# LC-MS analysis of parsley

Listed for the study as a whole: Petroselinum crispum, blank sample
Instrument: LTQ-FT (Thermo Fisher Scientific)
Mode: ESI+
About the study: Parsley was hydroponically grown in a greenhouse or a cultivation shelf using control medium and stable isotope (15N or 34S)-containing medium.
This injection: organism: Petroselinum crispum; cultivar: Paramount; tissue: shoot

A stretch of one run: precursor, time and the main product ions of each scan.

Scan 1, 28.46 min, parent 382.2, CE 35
137.0,286 167.0,1000 234.1,313 235.0,133 252.1,609 253.1,191 265.9,227 292.6,151 293.3,158 301.2,406 306.2,135 319.1,139 346.2,252 347.0,405 355.3,146 364.4,319 372.8,159 373.7,184

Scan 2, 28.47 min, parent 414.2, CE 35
159.0,144 160.3,128 215.2,451 235.1,291 246.1,187 262.7,127 264.8,200 324.2,233 339.3,236 368.8,225 378.1,390 379.4,203 395.5,613 396.3,758 397.0,172 399.4,143 404.7,1000 405.5,942

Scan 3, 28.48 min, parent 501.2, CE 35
163.0,546 167.1,105 173.4,144 201.1,146 287.2,408 303.1,415 304.0,134 313.1,172 319.2,102 325.2,235 335.3,146 347.0,122 367.3,141 383.1,105 384.2,123 455.7,302 457.1,149 483.3,1000

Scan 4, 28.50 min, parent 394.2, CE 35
147.2,39 174.0,40 179.2,93 185.1,45 214.1,58 231.1,1000 232.2,558 261.8,84 276.0,42 294.1,56 310.8,91 322.8,134 335.4,183 336.3,157 348.1,57 361.1,45 376.0,51 377.1,41

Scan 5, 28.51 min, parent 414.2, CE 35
127.7,121 143.9,109 164.9,121 215.1,152 234.4,213 235.2,115 249.9,101 252.2,169 263.3,109 264.4,238 338.5,126 375.7,121 378.0,114 379.0,212 395.4,543 396.3,411 397.0,209 405.0,1000

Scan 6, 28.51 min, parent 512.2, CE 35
173.9,170 229.1,129 239.0,179 291.7,100 319.2,116 333.1,138 335.2,161 336.2,292 350.1,406 362.0,110 363.2,150 372.0,163 380.0,313 394.2,244 468.0,127 471.6,208 494.3,1000 503.4,116

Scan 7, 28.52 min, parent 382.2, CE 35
137.1,317 166.1,135 167.0,1000 219.9,344 233.0,108 252.1,235 253.1,151 260.2,104 266.2,123 292.9,414 310.5,101 316.5,121 328.5,131 331.3,118 346.3,112 347.1,160 364.1,379 365.0,114

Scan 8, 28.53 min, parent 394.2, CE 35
153.1,49 183.2,49 209.2,60 217.2,59 231.1,1000 232.1,975 233.1,106 249.3,82 274.4,77 275.1,50 301.9,47 311.0,94 334.4,53 335.3,167 336.2,361 347.9,97 375.4,124 376.3,360

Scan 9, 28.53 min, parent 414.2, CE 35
133.2,129 165.5,118 215.1,101 233.2,221 234.9,109 249.0,178 252.1,147 264.4,299 296.3,104 333.3,160 352.1,165 366.9,104 368.8,379 369.4,171 377.6,352 389.4,174 396.1,498 405.1,1000

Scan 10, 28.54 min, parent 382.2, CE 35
138.0,53 166.9,85 167.9,92 203.0,44 221.2,456 235.1,445 253.0,1000 292.2,33 307.1,130 309.1,32 329.3,83 347.1,89 348.2,37 361.5,51 365.1,537 366.3,38 371.2,37 373.6,34

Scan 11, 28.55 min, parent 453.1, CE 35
149.3,69 205.3,73 291.0,300 301.0,287 305.2,316 311.0,139 317.4,127 319.2,127 321.3,122 335.1,482 363.3,97 375.3,102 388.4,84 407.7,1000 417.1,79 434.4,61 435.2,621 444.3,165

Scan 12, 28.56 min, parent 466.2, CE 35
219.1,114 237.0,109 276.4,172 290.2,145 303.3,212 304.1,215 315.9,114 330.5,147 346.7,278 400.2,202 411.9,185 412.9,143 420.4,386 422.1,206 430.3,214 447.5,377 448.3,1000 451.6,104

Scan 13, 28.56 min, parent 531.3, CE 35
167.0,1000 207.0,29 237.1,23 351.2,20 401.4,25 513.1,139

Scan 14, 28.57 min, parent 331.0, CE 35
150.9,47 168.1,46 169.0,211 183.0,114 213.1,43 241.0,65 253.1,54 268.3,41 273.2,79 277.2,51 285.1,156 286.3,70 287.1,51 289.8,1000 295.1,56 301.2,52 312.4,991 313.3,725

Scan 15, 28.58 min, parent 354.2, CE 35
111.0,118 138.7,156 157.1,200 175.0,102 207.8,256 213.9,125 245.9,193 249.8,109 258.0,1000 263.4,100 267.9,283 290.2,94 313.3,184 318.9,116 322.0,206 326.4,1000 336.2,312 337.1,171

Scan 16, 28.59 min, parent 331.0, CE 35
106.0,45 151.1,51 168.1,28 169.0,162 183.0,43 217.1,41 235.1,25 240.0,29 241.0,65 253.0,40 273.1,33 285.1,86 286.4,61 287.2,26 289.9,1000 295.1,89 312.4,694 313.3,293

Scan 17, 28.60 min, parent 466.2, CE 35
269.0,342 303.3,237 347.9,211 363.0,506 370.0,257 376.4,354 379.9,517 391.2,142 399.7,183 404.3,176 406.2,134 407.9,118 412.6,234 419.0,179 419.8,552 430.0,192 448.0,1000 454.4,227

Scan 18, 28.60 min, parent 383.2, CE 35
131.1,44 137.2,65 138.1,38 167.1,81 168.0,42 216.9,38 221.1,684 235.0,646 253.1,1000 263.4,34 291.7,52 292.9,73 307.1,134 323.5,33 329.2,45 347.2,121 365.2,658 374.2,73

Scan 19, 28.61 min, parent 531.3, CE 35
167.1,1000 399.5,34 413.1,38 513.3,108

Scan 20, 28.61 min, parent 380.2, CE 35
196.2,23 217.1,893 218.0,1000 219.1,80 264.2,55 265.2,74 342.1,23 344.0,25 362.1,83

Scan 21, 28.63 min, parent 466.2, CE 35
227.3,269 284.1,210 305.0,470 332.2,218 334.1,205 336.2,334 347.9,538 355.4,173 362.9,560 379.9,604 384.4,308 406.8,255 412.5,914 420.0,314 427.2,540 443.7,369 447.6,197 448.2,1000

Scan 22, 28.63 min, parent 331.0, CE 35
105.8,43 165.0,30 168.2,40 169.1,116 183.1,27 211.0,27 239.8,26 241.1,44 252.7,24 254.9,41 271.3,38 273.2,24 284.6,41 285.4,32 289.8,1000 312.4,504 313.3,312 321.4,41

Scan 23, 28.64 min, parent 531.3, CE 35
167.0,1000 357.2,24 413.1,105 483.2,21 513.1,154

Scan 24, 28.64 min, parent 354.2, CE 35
169.9,41 199.9,96 207.9,150 210.0,26 214.0,83 232.0,148 235.8,49 238.0,22 246.0,176 249.9,71 258.0,1000 268.0,280 293.9,160 308.4,35 318.4,29 322.0,60 326.5,196 336.1,141

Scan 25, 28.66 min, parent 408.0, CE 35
289.9,1000 378.1,34 389.7,70

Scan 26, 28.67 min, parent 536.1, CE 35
233.9,105 250.1,33 280.0,43 281.1,35 298.0,92 310.1,30 351.4,40 352.1,106 369.9,511 382.2,34 400.2,87 409.1,190 417.8,1000 476.6,25 487.7,26 517.4,49 518.1,71 519.3,71

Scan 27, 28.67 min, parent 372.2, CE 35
123.9,134 174.8,241 198.2,140 203.3,148 210.1,1000 232.2,202 286.4,189 295.3,134 307.4,227 308.1,301 311.2,207 312.3,199 318.1,143 324.0,128 326.8,300 327.5,146 340.7,209 354.3,492

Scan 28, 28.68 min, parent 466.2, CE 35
183.3,145 235.1,123 237.2,152 269.0,163 271.1,134 287.2,292 305.1,369 315.1,120 327.4,109 337.2,491 349.2,868 361.0,138 381.7,208 410.8,170 421.1,293 423.0,185 431.2,129 448.9,1000

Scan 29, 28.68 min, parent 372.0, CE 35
175.0,548 183.1,258 192.0,649 201.0,158 209.5,240 210.2,682 284.3,372 286.0,365 294.6,187 300.2,222 310.0,192 312.3,302 313.2,282 316.9,178 317.5,295 336.1,309 353.5,1000 354.2,643

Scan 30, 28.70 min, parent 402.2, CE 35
133.0,27 195.1,1000

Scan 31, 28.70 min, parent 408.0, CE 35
289.9,1000 378.1,35 389.8,59

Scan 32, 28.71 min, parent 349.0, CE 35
169.1,41 187.0,85 215.1,25 231.0,68 248.9,63 262.9,325 289.9,1000 317.0,62 330.6,45 331.3,43

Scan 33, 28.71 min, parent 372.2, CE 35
156.1,179 169.1,213 175.1,206 192.3,282 205.8,304 210.0,401 228.2,337 282.2,320 286.2,544 290.4,485 296.5,191 298.0,179 326.4,188 327.8,461 339.8,179 354.1,1000 354.9,264 366.4,234

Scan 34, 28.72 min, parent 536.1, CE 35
234.0,159 250.1,42 280.9,111 298.0,88 352.0,117 364.0,89 369.8,416 382.1,95 400.0,199 409.0,384 417.5,126 418.1,1000 487.7,71 499.9,46 511.6,45 517.8,231 519.3,140 520.4,65

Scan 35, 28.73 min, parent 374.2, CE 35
195.1,1000 355.9,30 356.9,290

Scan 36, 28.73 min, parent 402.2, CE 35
133.1,28 195.1,1000

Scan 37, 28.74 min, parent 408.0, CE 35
245.9,24 289.9,1000 378.0,66 389.5,93

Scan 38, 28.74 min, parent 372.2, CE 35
177.1,96 192.0,392 210.7,118 223.4,162 234.1,250 251.3,124 252.2,131 267.3,177 292.9,117 294.4,352 296.4,360 297.4,101 316.0,112 326.3,91 340.9,93 354.1,1000 354.7,187 363.8,112

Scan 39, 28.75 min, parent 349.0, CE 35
169.0,122 187.0,159 211.1,22 229.0,26 231.0,50 248.8,46 262.9,357 289.9,1000 313.1,37 316.9,75 330.2,35 331.1,162 339.4,46

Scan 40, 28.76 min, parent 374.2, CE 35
195.1,1000 356.1,104 356.9,259

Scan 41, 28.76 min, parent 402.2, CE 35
133.0,28 195.0,1000

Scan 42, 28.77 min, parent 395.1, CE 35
123.0,337 203.2,720 231.3,529 232.1,279 233.1,1000 245.8,291 263.2,484 265.1,269 274.3,317 275.2,265 276.9,553 295.0,301 333.0,394 349.4,559 363.3,675 367.1,268 370.9,628 377.4,581

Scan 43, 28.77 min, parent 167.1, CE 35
120.9,1000 148.9,54

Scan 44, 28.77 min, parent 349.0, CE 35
169.0,58 187.1,82 211.1,20 231.0,48 248.9,40 262.9,231 289.9,1000 313.1,28 316.9,59 330.2,27 331.1,109

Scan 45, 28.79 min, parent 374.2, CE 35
195.1,1000 355.9,34 356.9,293

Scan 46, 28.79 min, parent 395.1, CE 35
188.9,343 231.0,291 232.0,325 233.0,1000 247.3,130 265.0,177 266.3,153 277.3,302 300.3,135 311.3,117 316.0,117 331.3,191 338.9,125 349.3,125 353.3,183 366.9,126 376.3,426 382.3,232

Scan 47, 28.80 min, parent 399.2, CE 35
121.0,24 189.1,71 233.1,53 237.1,1000 251.2,508 265.2,85 268.5,34 269.2,259 333.0,34 335.3,30 339.2,49 347.3,32 351.3,24 355.1,43 367.4,30 372.3,30 381.1,277 391.6,43

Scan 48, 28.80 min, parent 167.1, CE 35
121.0,1000 149.0,59

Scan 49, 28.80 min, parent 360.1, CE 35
103.2,38 106.3,32 181.3,32 198.1,58 242.1,74 267.3,53 315.4,264 316.4,40 324.9,44 328.0,46 330.1,80 331.0,106 332.2,45 341.4,1000 342.3,377 342.9,62 346.5,39 351.1,203

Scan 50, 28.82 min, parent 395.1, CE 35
156.9,187 215.2,122 226.9,184 231.0,797 232.1,398 233.2,1000 263.0,327 265.3,141 275.2,146 292.8,164 305.2,188 324.6,206 335.1,174 351.3,145 359.2,168 367.6,111 377.1,672 386.2,352

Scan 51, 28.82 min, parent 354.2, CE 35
156.9,46 173.8,44 199.9,138 208.0,113 214.0,144 232.1,60 235.9,81 245.8,177 249.8,58 257.9,1000 263.8,40 268.0,192 275.9,81 293.8,216 310.3,46 322.1,48 326.6,127 335.9,58

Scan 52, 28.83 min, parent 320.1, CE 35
109.0,84 140.3,151 141.0,1000 157.0,86 158.0,348 178.1,210 202.0,108 230.9,120 232.1,71 234.1,87 261.0,965 266.9,296 284.8,73 292.0,83 298.1,62 302.1,239 302.9,338 311.2,65

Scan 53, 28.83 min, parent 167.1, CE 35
121.0,1000 148.9,56

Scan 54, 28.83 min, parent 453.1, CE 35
203.0,57 205.0,62 213.0,80 231.1,349 249.0,1000 273.0,23 290.1,79 291.2,58 305.1,25 321.1,36 323.2,27 335.1,230 377.1,37 399.2,28 407.7,817 417.1,29 435.1,343

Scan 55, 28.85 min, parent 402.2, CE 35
133.1,31 195.1,1000 196.1,459

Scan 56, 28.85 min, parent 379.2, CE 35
217.1,1000 218.1,24

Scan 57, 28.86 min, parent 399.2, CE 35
219.0,68 233.1,151 237.1,751 246.2,54 251.2,840 261.2,50 265.1,98 267.0,253 269.1,1000 304.3,70 309.1,129 337.2,51 339.3,63 361.2,103 363.1,100 381.1,530 388.2,79 389.7,97

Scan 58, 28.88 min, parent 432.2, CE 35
166.9,110 252.4,255 253.0,417 276.9,56 282.1,606 282.8,1000 294.1,74 295.2,140 343.3,55 360.2,59 365.6,56 386.1,52 396.1,74 401.2,157 413.1,110 414.1,398 414.7,280 423.2,293

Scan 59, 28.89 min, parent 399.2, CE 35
186.9,48 219.0,229 232.8,81 237.1,754 251.1,493 261.1,154 265.2,138 267.1,131 268.4,101 269.2,1000 315.3,58 323.1,96 332.2,54 353.1,80 361.3,71 379.0,62 381.1,531 381.7,85

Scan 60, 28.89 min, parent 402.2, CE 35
133.0,30 177.0,21 195.0,1000 196.0,485 385.2,33
